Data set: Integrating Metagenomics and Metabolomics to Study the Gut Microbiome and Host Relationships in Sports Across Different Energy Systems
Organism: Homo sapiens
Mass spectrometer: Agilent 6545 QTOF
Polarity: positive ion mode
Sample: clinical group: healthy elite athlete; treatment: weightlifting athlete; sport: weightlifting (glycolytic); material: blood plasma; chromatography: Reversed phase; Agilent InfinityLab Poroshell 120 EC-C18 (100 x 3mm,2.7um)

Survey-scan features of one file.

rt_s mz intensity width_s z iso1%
761 437.194 1.2e3 38 - -
761 723.510 1.2e3 6 - -
762 546.375 3.2e3 7 2 46
762 540.427 2.4e3 4 - -
762 372.347 1.7e3 5 - -
763 524.865 1.7e3 6 2 86
763 209.154 1.6e3 19 - -
764 380.338 2.2e3 9 - -
764 569.428 2.0e3 12 - -
764 406.329 1.4e3 14 - -
764 401.267 1.1e3 6 - -
764 460.295 1.1e3 6 - -
765 385.293 5.1e3 7 1 26
765 487.232 4.9e3 6 1 20
765 536.372 4.0e3 10 1 31
765 503.206 3.4e3 7 1 33
765 465.250 3.1e3 6 1 28
765 493.836 1.9e3 8 2 72
765 338.361 1.4e3 7 - -
765 59.931 1.3e3 15 - -
765 59.049 1.2e3 9 - -
766 363.312 5.6e3 7 1 26
766 525.399 2.6e3 6 - -
766 102.091 1.8e3 23 - -
766 570.427 1.6e3 5 - -
766 228.231 1.5e3 4 - -
766 117.935 1.5e3 50 - -
766 118.098 1.2e3 9 - -
767 502.349 3.8e3 10 2 78
767 481.374 3.8e3 6 - -
767 327.202 1.2e3 7 - -
767 96.938 1.2e3 26 - -
768 471.822 3.4e3 7 2 50
768 133.086 2.6e3 15 - -
768 135.080 2.2e3 5 - -
768 942.636 1.7e3 9 - -
768 419.316 1.2e3 42 - -
769 437.348 6.7e3 5 1 29
769 480.335 4.5e3 8 2 49
769 161.096 2.6e3 6 - -
769 247.206 2.0e3 6 - -
769 762.559 1.9e3 16 - -
769 283.224 1.5e3 5 - -
769 526.403 1.5e3 7 - -
769 71.086 1.4e3 19 - -
769 82.938 1.1e3 7 - -
770 341.306 7.6e3 5 1 24
770 458.322 4.6e3 6 2 32
770 898.610 4.2e3 7 1 44
770 305.270 4.1e3 6 - -
770 395.277 3.5e3 4 - -
770 449.809 2.7e3 10 2 83
770 355.285 1.8e3 4 - -
770 227.201 1.6e3 8 - -
770 55.935 1.4e3 7 - -
770 772.470 1.4e3 11 - -
770 534.393 1.1e3 4 - -
771 496.376 3.9e3 6 1 32
771 311.295 3.3e3 6 - -
771 366.321 2.2e3 6 - -
771 478.350 1.5e3 19 - -
771 123.117 1.5e3 46 - -
771 69.070 1.3e3 9 - -
771 122.054 1.2e3 35 - -
772 195.122 2.3e3 7 - -
772 165.055 1.2e3 37 - -
772 133.101 1.2e3 30 - -
773 728.443 1.3e3 9 - -
773 369.299 1.2e3 4 - -
774 429.319 6.5e3 7 1 19
774 531.258 3.2e3 8 - -
775 424.364 4.1e3 7 - -
775 487.281 3.6e3 4 - -
775 607.290 2.2e3 4 - -
775 240.100 2.0e3 4 - -
775 504.319 2.0e3 6 - -
775 732.612 1.9e3 7 - -
775 547.232 1.5e3 9 - -
775 746.569 1.4e3 26 - -
775 222.113 1.4e3 28 - -
775 756.603 1.2e3 13 - -
775 846.542 1.2e3 22 - -
775 445.294 1.1e3 8 - -
776 125.000 6.8e3 5 - -
776 646.279 6.8e3 6 1 39
776 104.107 5.6e3 4 - -
776 506.361 5.5e3 4 - -
776 623.291 4.4e3 5 1 38
776 626.298 3.9e3 5 1 45
776 407.337 2.8e3 8 - -
776 869.373 2.3e3 5 - -
776 613.261 2.1e3 5 - -
776 662.252 1.9e3 5 - -
776 566.340 1.7e3 4 - -
776 279.094 1.4e3 43 - -
776 616.267 1.2e3 5 - -
776 105.935 1.2e3 18 - -
777 259.169 3.0e3 4 - -
777 606.286 2.3e3 6 - -
777 368.426 1.7e3 7 - -
